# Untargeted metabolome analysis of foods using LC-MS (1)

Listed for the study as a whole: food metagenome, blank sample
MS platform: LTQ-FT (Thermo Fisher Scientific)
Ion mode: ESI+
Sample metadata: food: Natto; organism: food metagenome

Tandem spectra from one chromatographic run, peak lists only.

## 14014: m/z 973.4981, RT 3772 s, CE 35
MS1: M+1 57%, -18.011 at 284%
#m/z,rel_int
410.1276,0.267
437.3115,0.291
455.2852,0.433
683.4020,0.400
725.5067,0.527
728.1738,0.787
747.6456,0.356
832.2208,0.250
841.5433,0.300
866.4604,0.537
876.6254,0.333
891.8790,0.753
915.6938,1.000
929.2596,0.214

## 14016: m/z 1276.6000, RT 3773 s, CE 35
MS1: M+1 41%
#m/z,rel_int
680.5374,0.373
966.0651,0.667
1037.3770,0.600
1073.0642,0.475
1090.3021,0.365
1127.7665,0.529
1129.7202,0.393
1144.3193,0.401
1158.1978,0.616
1161.7384,0.578
1175.3628,1.000
1203.8977,0.484
1210.3811,0.364
1258.5657,0.596

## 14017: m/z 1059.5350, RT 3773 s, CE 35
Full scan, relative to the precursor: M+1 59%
#m/z,rel_int
460.8967,0.265
556.2404,0.169
627.6229,0.586
696.0864,0.234
872.4724,0.199
913.8241,0.302
928.3138,0.345
946.5200,0.768
948.1368,0.604
970.9143,0.561
995.3030,0.181
1013.9028,0.552
1037.2256,1.000
1041.5793,0.760

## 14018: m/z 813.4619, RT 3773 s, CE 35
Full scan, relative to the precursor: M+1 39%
#m/z,rel_int
421.1636,0.300
439.3239,0.644
457.4291,0.434
533.3512,0.275
615.3333,0.746
666.6464,0.288
681.5448,0.261
699.1576,0.259
722.1154,0.421
728.5076,0.442
752.1180,0.322
769.5572,0.253
780.9897,0.231
795.6341,1.000

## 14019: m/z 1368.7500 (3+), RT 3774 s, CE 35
#m/z,rel_int
1786.3207,0.573
1882.0984,0.585
1892.9216,0.262
1940.1583,0.994
1942.3549,0.543
1950.6096,0.629
1976.4799,0.199
1981.3674,0.611
1983.2239,0.411
1984.0419,0.174
1987.0353,0.583
1993.0074,0.369
1995.6165,0.192
1999.8739,1.000

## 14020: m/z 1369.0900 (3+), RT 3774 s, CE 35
#m/z,rel_int
1634.4070,0.160
1889.9612,0.288
1909.6615,0.193
1915.5314,0.452
1923.9982,0.594
1932.5784,0.176
1941.3870,0.329
1948.0559,0.603
1949.0778,0.189
1949.8546,0.580
1955.7086,1.000
1957.8121,0.308
1978.1307,0.196
1988.0349,0.366

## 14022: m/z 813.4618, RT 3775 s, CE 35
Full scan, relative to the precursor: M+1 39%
#m/z,rel_int
307.1311,0.094
393.4794,0.047
421.4521,0.144
438.9133,0.055
457.2931,0.339
469.3486,0.042
474.7154,0.038
561.6188,0.040
597.4470,0.257
615.2906,1.000
682.6523,0.084
699.4380,0.107
706.3536,0.040
795.2160,0.045

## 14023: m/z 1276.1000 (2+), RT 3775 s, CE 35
#m/z,rel_int
1901.6127,0.064
1904.5804,0.077
1941.5895,0.033
1943.0929,0.043
1963.4329,0.035
1964.3860,0.020
1971.9988,0.119
1979.3368,0.022
1982.2175,0.109
1987.6334,1.000
1991.4695,0.323
1999.5717,0.039

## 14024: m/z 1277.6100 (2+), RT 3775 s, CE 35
#m/z,rel_int
1856.6866,0.235
1875.1842,0.070
1879.8381,0.761
1932.0929,0.079
1950.8147,1.000
1958.6531,0.295
1963.4716,0.203
1970.9005,0.149
1973.0419,0.058
1974.3577,0.081
1984.2468,0.296
1989.5896,0.428
1991.2029,0.176
1995.3644,0.616

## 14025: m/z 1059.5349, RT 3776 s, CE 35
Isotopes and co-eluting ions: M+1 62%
#m/z,rel_int
616.6031,0.226
805.6201,0.446
848.3228,0.587
881.0858,0.228
886.3929,0.419
912.7981,0.238
927.6415,0.417
930.6389,0.167
971.8777,0.488
984.7234,0.310
993.2654,1.000
1026.5552,0.745
1038.7528,0.713
1044.9849,0.227

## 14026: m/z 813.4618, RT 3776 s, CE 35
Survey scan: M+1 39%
#m/z,rel_int
422.2726,0.163
439.4692,0.562
440.4953,0.344
457.3054,0.871
458.1768,0.478
579.2943,0.238
580.2382,0.311
597.4980,0.214
598.5103,0.297
615.4023,1.000
616.5360,0.803
633.0342,0.439
648.2165,0.279
776.2526,0.192

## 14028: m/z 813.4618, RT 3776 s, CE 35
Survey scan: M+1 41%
#m/z,rel_int
405.0808,0.202
433.8971,0.203
439.1166,0.198
457.3687,0.218
551.2742,0.201
579.6104,0.207
615.3981,1.000
666.4711,0.822
682.4360,0.279
700.6179,0.216
706.7369,0.303
738.2313,0.251
746.4969,0.197
795.4035,0.252
